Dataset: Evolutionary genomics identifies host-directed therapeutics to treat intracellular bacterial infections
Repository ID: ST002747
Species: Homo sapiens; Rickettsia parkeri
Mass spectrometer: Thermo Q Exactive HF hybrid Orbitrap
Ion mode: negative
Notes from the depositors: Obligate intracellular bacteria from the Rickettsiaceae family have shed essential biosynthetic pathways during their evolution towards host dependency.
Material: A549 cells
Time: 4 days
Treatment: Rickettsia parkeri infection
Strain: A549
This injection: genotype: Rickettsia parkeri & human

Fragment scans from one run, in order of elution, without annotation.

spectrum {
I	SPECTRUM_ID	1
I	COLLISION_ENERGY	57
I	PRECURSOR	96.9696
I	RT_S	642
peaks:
[78.959,999] [96.970,118]
}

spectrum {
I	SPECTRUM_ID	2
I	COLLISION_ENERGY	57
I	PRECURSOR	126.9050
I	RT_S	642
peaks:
[51.044,6] [85.979,6] [126.905,999]
}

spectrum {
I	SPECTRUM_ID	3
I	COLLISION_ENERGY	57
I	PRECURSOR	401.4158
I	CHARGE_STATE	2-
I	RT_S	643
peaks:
[56.514,48] [58.375,44] [63.336,44] [78.930,42] [78.959,512] [103.090,42]
[104.362,52] [107.036,81] [134.047,999] [168.007,44] [189.617,44] [217.921,123]
[302.694,58] [306.413,103] [382.751,166] [478.773,176] [496.785,68] [607.259,48]
}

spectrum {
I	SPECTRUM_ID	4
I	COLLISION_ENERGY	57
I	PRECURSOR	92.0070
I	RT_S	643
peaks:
[55.529,999]
}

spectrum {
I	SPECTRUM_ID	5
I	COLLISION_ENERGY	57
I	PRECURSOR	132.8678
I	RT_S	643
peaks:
[66.035,53] [71.014,97] [96.970,45] [115.003,79] [118.005,43] [118.946,40]
[132.868,999]
}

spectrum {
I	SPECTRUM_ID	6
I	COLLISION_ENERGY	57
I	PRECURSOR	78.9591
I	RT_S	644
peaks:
[62.964,11] [78.959,999]
}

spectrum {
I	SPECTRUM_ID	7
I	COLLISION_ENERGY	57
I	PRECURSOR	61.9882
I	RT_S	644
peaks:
[61.988,999]
}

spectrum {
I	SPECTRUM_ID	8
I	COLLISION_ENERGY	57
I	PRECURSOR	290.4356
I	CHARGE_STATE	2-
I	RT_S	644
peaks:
[53.293,91] [60.811,83] [69.101,84] [73.569,105] [78.959,999] [81.324,113]
[84.397,81] [84.681,78] [85.007,115] [111.020,148] [123.886,117] [129.735,93]
[296.023,94] [309.153,106]
}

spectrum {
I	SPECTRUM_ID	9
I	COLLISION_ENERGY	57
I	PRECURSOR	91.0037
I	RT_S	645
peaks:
[84.999,999]
}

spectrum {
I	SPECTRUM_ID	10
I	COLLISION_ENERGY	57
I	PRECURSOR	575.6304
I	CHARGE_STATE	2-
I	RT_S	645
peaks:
[82.678,164] [96.970,242] [118.443,162] [140.012,344] [256.244,158] [280.860,243]
[298.995,201] [324.801,220] [418.351,166] [575.628,790] [787.076,203] [1072.296,999]
[1073.287,237]
}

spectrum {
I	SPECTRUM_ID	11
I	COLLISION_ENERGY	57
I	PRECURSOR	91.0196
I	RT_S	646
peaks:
[50.704,999] [75.553,977] [78.380,976]
}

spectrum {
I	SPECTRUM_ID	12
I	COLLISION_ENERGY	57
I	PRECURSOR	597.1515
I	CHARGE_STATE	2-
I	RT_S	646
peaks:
[96.969,59] [122.002,46] [140.012,267] [390.362,38] [426.585,143] [431.827,39]
[566.631,42] [597.151,999] [832.462,45]
}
